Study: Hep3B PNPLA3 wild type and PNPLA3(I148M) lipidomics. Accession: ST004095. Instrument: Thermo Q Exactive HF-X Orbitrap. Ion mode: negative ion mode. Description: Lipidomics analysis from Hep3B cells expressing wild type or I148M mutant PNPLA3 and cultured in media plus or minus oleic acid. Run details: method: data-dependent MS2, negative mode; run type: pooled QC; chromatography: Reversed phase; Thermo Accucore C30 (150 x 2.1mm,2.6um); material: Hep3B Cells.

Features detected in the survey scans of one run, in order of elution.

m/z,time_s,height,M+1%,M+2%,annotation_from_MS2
823.5468,619,2.0e5,-,-,
812.5442,620,3.9e5,44,-,
801.5481,621,6.7e5,-,-,
235.9256,623,3.5e5,-,-,
762.5065,624,1.3e7,47,12,PE 38:6; C43H74NO8P [M-H]-
747.5177,624,2.1e6,50,16,PG 34:1; C40H77O10P [M-H]-
800.5446,624,1.3e6,-,-,
859.5339,624,9.3e5,53,-,PI 36:3; C45H81O13P [M-H]-
729.6151,624,6.0e5,52,14,
797.6024,624,6.5e5,-,-,
830.4946,624,2.8e5,49,-,
821.5173,626,1.4e5,-,-,
554.4784,627,1.7e5,-,-,
883.5340,627,1.7e6,64,-,PI 38:5; C47H81O13P [M-H]-
771.5174,627,2.1e5,-,-,
839.5629,627,2.0e5,-,-,
820.5126,628,2.5e5,-,-,
724.4921,628,2.5e5,57,-,
907.6184,628,1.4e5,-,-,
622.4655,629,1.6e5,-,-,
798.6053,630,3.6e5,26,-,
712.4917,630,3.1e5,55,-,PE 34:3; C39H72NO8P [M-H]-
753.5420,631,2.8e5,57,-,
700.4919,631,2.3e5,-,-,
847.5347,631,1.5e5,56,-,
885.5488,631,1.6e6,55,21,PI 38:4; C47H83O13P [M-H]-
906.6153,631,2.5e5,-,-,
226.9779,631,2.2e5,-,-,
777.6336,631,2.0e5,-,-,
838.5600,632,3.1e5,-,-,
910.5531,632,1.4e5,-,-,
841.5208,633,2.6e5,57,-,
788.5453,633,8.7e5,-,-,
302.8301,633,2.4e5,-,-,
773.5336,634,1.6e7,49,15,
302.8331,634,2.0e5,-,-,
785.5160,634,3.1e5,-,-,
739.5103,634,2.9e5,-,-,
747.5234,634,1.8e5,59,-,
828.5658,634,1.6e5,-,-,
1477.1003,635,1.5e5,-,-,
813.5967,635,2.5e5,-,-,
709.6462,635,2.2e5,-,-,
784.5132,636,7.9e5,-,-,C42H75NO10P-
789.5479,636,4.6e5,-,-,
871.5337,636,1.0e6,56,23,
738.5077,636,5.0e5,-,-,C41H74NO8P [M-H]-
1476.0982,636,2.9e5,-,-,
745.6094,637,1.8e5,-,-,
750.5061,637,9.8e5,45,-,
214.6733,637,4.3e5,-,-,
897.5492,637,2.4e5,-,-,
1452.1365,637,2.1e5,-,-,
753.5856,638,1.7e5,-,-,
753.5494,639,2.3e5,-,-,
747.5656,639,3.8e7,45,12,
808.5127,639,5.3e5,65,-,
746.4974,639,2.4e5,-,-,
741.6146,639,2.0e5,-,-,
687.5436,640,4.0e6,40,11,
815.5541,640,5.7e5,-,-,
1450.1303,640,4.9e5,96,-,
741.6494,640,2.3e5,-,-,
797.6027,640,7.2e5,36,-,
739.5409,640,3.7e5,-,-,
740.5465,641,5.7e6,45,11,
814.5598,641,2.7e5,-,-,
730.6185,641,2.7e5,-,-,
302.8296,641,6.1e5,-,-,
816.5572,641,3.2e5,-,-,
302.8242,641,2.9e5,-,-,
302.8398,641,2.7e5,-,-,
302.8336,642,3.4e5,-,-,
581.4976,642,1.8e5,-,-,
729.6149,642,5.3e5,-,-,
810.5278,642,3.1e5,-,-,
712.4916,643,1.5e5,-,-,
850.5600,643,5.0e6,51,20,
580.4944,643,4.1e5,-,-,
790.5404,644,2.5e5,52,-,
918.5474,647,2.1e5,58,-,
783.6409,648,3.6e5,-,-,
745.6097,648,1.9e5,63,-,
248.9600,648,4.5e5,-,-,
818.5166,649,2.8e5,48,-,
799.5491,649,4.3e5,-,-,C44H80O10P-
235.9256,651,4.1e5,-,-,
249.9780,651,1.4e5,-,-,
1468.0353,653,1.3e5,94,69,
830.4950,654,3.9e5,49,-,
762.5075,657,1.6e7,51,13,PE 38:6; C43H74NO8P [M-H]-
876.5756,657,1.2e6,-,-,
782.6376,657,8.7e5,-,-,
859.5339,657,1.9e5,-,-,
750.5288,657,8.1e6,45,11,C38H76NO8P [M+HCOO]-
744.5635,658,6.4e5,52,-,
1494.0499,658,2.9e5,82,-,
748.5692,658,7.5e5,31,29,
877.5786,658,6.6e5,-,-,
773.5810,659,1.5e6,47,-,SM 36:2;O2; C41H81N2O6P [M+HCOO]-
302.8364,659,3.7e5,-,-,
690.5072,660,5.6e5,33,-,
716.5234,660,2.5e6,-,-,
1520.0683,660,4.8e5,-,-,
838.5607,660,2.4e5,-,-,
911.5662,660,2.2e5,-,-,PI 40:5; C49H85O13P [M-H]-
776.5446,662,4.9e7,-,-,
788.5231,662,1.9e7,56,14,PE 40:7; C45H76NO8P [M-H]-
885.5499,662,5.4e5,-,-,
214.6754,662,4.2e5,-,-,
717.5264,663,1.2e6,31,-,
1508.0868,663,7.2e5,-,-,
1521.0704,663,4.1e5,52,-,
844.5321,663,3.8e5,-,-,
777.5478,663,2.2e7,27,6,
886.5525,663,3.0e5,-,-,
1510.0948,663,2.9e5,-,-,
770.2464,663,2.5e5,-,-,
302.8334,665,7.9e5,-,-,
1559.1065,665,3.9e5,-,-,
909.5484,665,1.5e6,56,-,
780.5567,665,2.6e5,-,-,
214.6723,666,5.7e5,-,-,
1509.0914,666,6.3e5,-,-,
1558.1028,667,4.9e5,-,-,
826.6066,667,3.6e5,-,-,
766.5392,667,9.9e5,-,-,
1560.1112,667,4.0e5,-,-,
782.8855,667,2.9e5,-,-,
827.5174,669,3.0e5,-,-,
826.5603,669,2.2e7,54,16,
827.6095,669,3.4e5,-,-,
1535.1059,670,3.3e5,-,-,
748.5689,670,2.8e5,-,-,
1584.1203,670,2.7e5,-,-,
767.5423,671,4.8e5,-,-,
894.5484,671,2.4e5,-,-,
1534.1025,671,3.6e5,-,-,
718.5306,672,2.8e5,-,-,
1585.1239,672,2.9e5,-,-,
688.4919,673,4.4e6,41,12,
852.5757,674,9.2e6,59,-,C47H83NO10P-
734.4973,674,2.2e5,-,-,
302.8285,674,8.8e5,-,-,
792.5538,674,3.8e5,-,-,
302.8241,675,5.0e5,-,-,
854.5824,675,1.8e6,-,-,
836.5358,675,9.7e5,-,-,
743.5426,677,4.1e5,-,-,
855.5848,677,3.4e5,-,-,
802.5602,677,1.8e7,-,-,C42H80NO8P [M+HCOO]-
834.5289,677,5.6e6,47,-,
861.5494,677,4.3e6,56,16,PI 36:2; C45H83O13P [M-H]-
714.5077,678,4.7e6,48,-,PE 34:2; C39H74NO8P [M-H]-
749.5813,678,1.5e6,55,-,SM 34:0;O2; C39H81N2O6P [M+HCOO]-
214.6667,678,6.9e5,-,-,
805.5694,678,5.5e5,-,-,
738.5078,679,2.9e7,44,12,PE 36:4; C41H74NO8P [M-H]-
1496.0679,679,3.3e5,-,-,
212.9785,680,3.1e5,-,-,
302.8315,682,8.9e5,-,-,
721.5024,682,4.3e5,-,-,
878.5909,682,3.6e5,-,-,
760.5133,683,2.6e6,53,14,C40H75NO10P-
912.5691,683,2.7e5,-,-,
803.5636,683,9.4e6,29,-,
1522.0817,683,2.6e5,99,-,
1652.0844,684,3.3e5,-,-,
758.4027,684,2.0e5,-,-,
764.5233,685,2.9e7,-,-,PE 38:5; C43H76NO8P [M-H]-
885.5496,685,2.7e7,49,16,
1531.0540,685,2.6e5,-,-,
214.6713,686,2.6e5,-,-,
1530.0534,687,2.4e5,-,-,
765.5266,687,1.4e7,28,6,
1651.0785,687,3.9e5,-,-,
214.6634,688,4.8e5,-,-,
1522.0836,688,2.2e5,-,-,
214.6612,689,4.9e5,-,-,
832.5111,689,2.2e5,-,-,
747.5184,690,4.3e6,47,12,PG 34:1; C40H77O10P [M-H]-
878.5918,690,3.3e5,-,-,
745.6104,690,1.9e5,-,-,
911.5653,691,8.3e5,63,19,
786.5290,691,2.5e6,49,19,C42H77NO10P-
830.5825,691,1.2e6,-,-,
302.8287,691,4.9e5,-,-,
790.5381,692,3.1e6,54,17,
828.5759,693,8.8e6,47,-,
768.5550,693,3.6e5,-,-,C43H80NO8P [M-H]-
870.5478,693,1.9e5,-,-,
761.5799,693,5.3e5,49,-,
814.5607,695,1.9e5,-,-,
714.5078,695,6.9e6,45,12,PE 34:2; C39H74NO8P [M-H]-
831.5849,695,2.6e5,-,-,
769.5580,695,1.5e5,-,-,
854.5827,696,2.0e5,-,-,
747.5621,696,1.6e5,-,-,
861.5493,696,4.1e5,64,-,PI 36:2; C45H83O13P [M-H]-
231.9312,698,2.0e5,-,-,
810.5289,699,7.3e6,46,14,
773.5337,699,2.5e6,48,13,PG 36:2; C42H79O10P [M-H]-
808.5106,699,2.0e5,-,-,
740.5236,701,1.2e7,48,14,PE 36:3; C41H76NO8P [M-H]-
813.5386,701,2.6e5,-,-,
745.6107,701,1.4e5,-,-,
741.4879,701,1.4e5,-,-,
746.5130,704,9.4e5,-,-,
836.5442,704,2.4e6,48,18,
765.5518,704,9.8e5,-,-,
726.5080,704,1.6e5,-,-,
798.5382,705,2.0e5,-,-,
764.5471,706,2.1e6,-,-,
766.5523,706,2.8e5,-,-,
704.5231,706,2.2e5,-,-,
772.5282,706,4.1e5,-,-,
235.9257,707,5.3e5,-,-,
797.5344,707,4.4e5,-,-,
800.6135,707,3.9e5,-,-,
737.5828,708,5.9e5,50,-,
873.5490,709,2.4e5,-,-,
879.5944,709,2.4e5,-,-,
797.6039,710,1.3e7,49,14,
796.5978,710,8.7e5,-,-,
753.5265,710,2.4e5,-,-,
769.5585,710,1.9e5,-,-,
865.5898,711,2.0e5,-,-,
791.5646,712,3.7e6,-,-,
752.5232,712,4.5e5,-,-,
788.5344,712,2.1e5,-,-,
896.5630,712,1.3e5,-,-,
731.5428,712,2.3e5,-,-,
214.6600,712,1.6e5,-,-,
214.6555,713,2.4e5,-,-,
792.5675,713,1.2e6,23,-,
214.6512,713,1.6e5,-,-,
850.5575,713,1.3e5,-,-,
825.5481,713,1.3e5,-,-,
861.5491,713,4.2e5,-,-,
302.8325,714,2.0e5,-,-,
1096.6988,714,2.7e5,71,-,
790.5611,715,7.7e6,-,-,
852.5757,715,1.8e6,55,-,C47H83NO10P-
878.5914,715,5.5e5,-,-,
730.5390,715,4.3e5,-,-,
824.5448,715,2.3e5,-,-,
794.5700,715,1.7e5,-,-,
857.6013,715,1.3e5,-,-,
854.5908,717,2.1e6,56,-,C46H84NO8P [M+HCOO]-
709.5515,717,1.0e6,44,11,
775.5494,717,5.2e5,-,-,
235.9255,718,5.6e5,-,-,
801.5649,719,4.8e5,-,-,
302.8300,719,1.6e5,-,-,
740.5235,720,3.0e6,49,14,PE 36:3; C41H76NO8P [M-H]-
816.5762,720,2.6e6,44,14,C43H82NO8P [M+HCOO]-
856.5976,720,4.0e5,-,-,
702.5076,721,1.0e6,48,14,
889.5720,721,5.2e5,-,-,
764.5229,723,8.6e6,47,-,PE 38:5; C43H76NO8P [M-H]-
887.5652,723,2.9e6,52,-,
214.6541,723,2.2e5,-,-,
832.5113,723,2.0e5,-,-,
911.5657,723,3.3e5,71,-,
214.6503,723,1.5e5,-,-,
235.9255,724,8.2e5,-,-,
866.5920,724,1.8e5,-,-,
768.5462,725,6.0e5,-,-,
235.9256,726,9.3e5,-,-,
766.5382,726,5.1e6,42,-,
840.5756,726,4.3e5,53,-,
745.6101,727,1.5e5,-,-,
728.5235,728,2.1e6,44,-,PE 35:2; C40H76NO8P [M-H]-
722.5130,728,6.4e5,54,-,
536.5041,731,3.0e5,44,-,
572.4808,731,1.9e5,-,-,
752.5233,731,4.1e6,51,14,PE 37:4; C42H76NO8P [M-H]-
582.5098,731,3.9e6,39,10,
650.4973,731,1.4e6,42,14,
778.5370,731,8.9e5,50,19,C44H78NO8P [M-H]-
748.5287,732,7.8e5,47,-,C43H76NO7P [M-H]-
235.9256,733,4.9e5,-,-,
249.9778,733,1.9e5,-,-,
761.5346,735,1.3e5,-,-,
235.9257,735,6.9e5,-,-,
774.5285,735,4.7e5,-,-,C41H77NO10P-
249.9777,735,2.7e5,-,-,
231.9312,735,1.8e5,-,-,
838.5551,736,1.4e5,-,-,
814.5515,736,4.5e5,19,-,
899.5649,737,3.3e5,60,27,
775.5317,737,2.1e5,-,-,
812.5445,737,2.9e6,50,-,
836.5439,737,5.3e5,51,-,
226.9779,738,1.6e5,-,-,
842.5926,740,3.0e5,-,-,
248.9600,741,3.1e5,-,-,
235.9256,744,8.4e5,-,-,
249.9777,744,3.2e5,-,-,
754.5391,745,2.5e5,50,-,C42H78NO8P [M-H]-
728.5237,745,4.7e5,47,-,C40H76NO8P [M-H]-
687.4969,745,1.6e5,45,-,
843.5950,746,1.9e5,-,-,
838.5963,747,1.5e5,-,-,
713.5125,747,1.4e5,-,-,
235.9256,747,3.5e5,-,-,
905.6108,748,2.8e5,-,-,
904.6068,749,4.6e5,-,-,
882.6130,749,2.3e5,-,-,
775.5969,749,4.6e6,47,13,
878.5913,749,2.0e6,54,-,
715.5750,749,4.2e5,70,-,
608.5255,749,2.1e5,-,-,
913.5807,750,6.3e5,50,19,
880.6058,750,1.4e6,56,-,
778.5602,751,3.0e7,44,12,
718.5395,751,1.4e6,41,16,
740.5238,751,8.2e5,46,-,
846.5473,751,2.6e5,-,-,
1512.1181,751,2.5e5,103,-,
784.9604,751,1.4e5,-,-,
772.2740,752,2.0e5,-,-,
302.8274,752,4.2e5,-,-,
806.5396,752,2.1e5,-,-,
1538.1369,753,7.6e5,103,-,
746.5614,753,5.1e5,-,-,
214.6424,753,2.9e5,-,-,
812.3183,753,2.7e5,-,-,
887.5653,754,9.3e5,47,-,
804.9951,754,2.9e5,-,-,
793.5554,754,2.7e5,-,-,
906.6213,754,3.1e5,-,-,
816.5545,755,7.6e5,52,-,
804.5759,756,8.5e7,47,13,
1564.1520,756,2.1e6,99,-,
872.5628,756,4.7e5,-,-,
804.1628,756,2.6e5,-,-,
808.5872,756,4.8e5,-,-,
201.1481,756,2.9e5,-,-,
797.9729,757,5.3e5,-,-,
811.2596,757,4.8e5,-,-,
812.2803,757,3.1e5,-,-,
798.9611,757,3.1e5,-,-,
797.9302,757,2.9e5,-,-,
744.5548,757,3.8e6,41,-,
805.0094,757,2.7e5,-,-,
244.9851,757,2.5e5,-,-,
1566.1582,758,9.3e5,42,-,
214.6503,758,5.6e5,-,-,
806.6274,758,2.1e5,-,-,
201.1436,758,1.9e5,-,-,
804.1485,758,2.8e5,-,-,
1550.1172,758,2.7e5,-,-,
798.9248,758,1.9e5,-,-,
807.5851,759,2.4e6,-,-,
302.8340,759,5.1e5,-,-,
214.6540,759,2.4e5,-,-,
790.5390,759,6.0e6,48,15,PE 40:6; C45H78NO8P [M-H]-
214.6464,759,5.4e5,-,-,
1591.1698,763,1.1e6,46,20,
690.5077,763,3.2e5,-,-,
1590.1662,765,8.9e5,-,-,
1616.1819,765,5.3e5,109,-,
838.5600,765,2.8e5,65,-,
830.5915,765,4.6e7,51,14,C45H85NO10P-
770.5701,765,1.8e6,47,-,
898.5789,765,3.0e5,-,-,
823.6641,765,2.9e5,-,-,
889.5813,765,2.4e5,-,-,
837.6065,765,2.4e5,-,-,
837.6461,766,2.3e5,-,-,
801.6128,766,4.1e5,-,-,SM 38:2;O2; C43H85N2O6P [M+HCOO]-
214.6475,767,3.2e5,-,-,
1618.1887,767,2.7e5,-,-,
772.5765,767,2.7e5,-,-,
302.8345,768,4.7e5,-,-,
818.5710,768,3.0e5,-,-,
863.5653,769,7.9e5,55,-,
719.5330,769,3.5e5,-,-,
1502.1144,770,3.4e5,-,-,
716.5234,770,1.3e7,43,11,PE 34:1; C39H76NO8P [M-H]-
880.6068,771,5.2e5,54,-,
1503.1186,772,3.5e5,-,-,
1461.0700,772,1.6e5,-,-,
792.5774,773,1.6e5,-,-,
1528.1312,774,4.5e5,87,55,
736.6475,774,1.5e5,-,-,
810.5269,775,3.9e5,54,-,
742.5392,775,4.0e7,47,12,
1504.1196,775,2.0e5,-,-,
854.5913,776,2.6e6,-,-,C47H85NO10P-
1486.0839,776,4.9e5,96,56,
748.4656,776,2.6e5,-,-,
736.6819,776,2.1e5,-,-,
855.5945,777,1.4e6,-,-,
762.5292,777,1.9e5,-,-,
864.5758,777,1.4e5,-,-,
302.8367,777,1.3e5,-,-,
302.8285,778,2.6e5,-,-,
1028.8685,779,2.8e5,-,-,
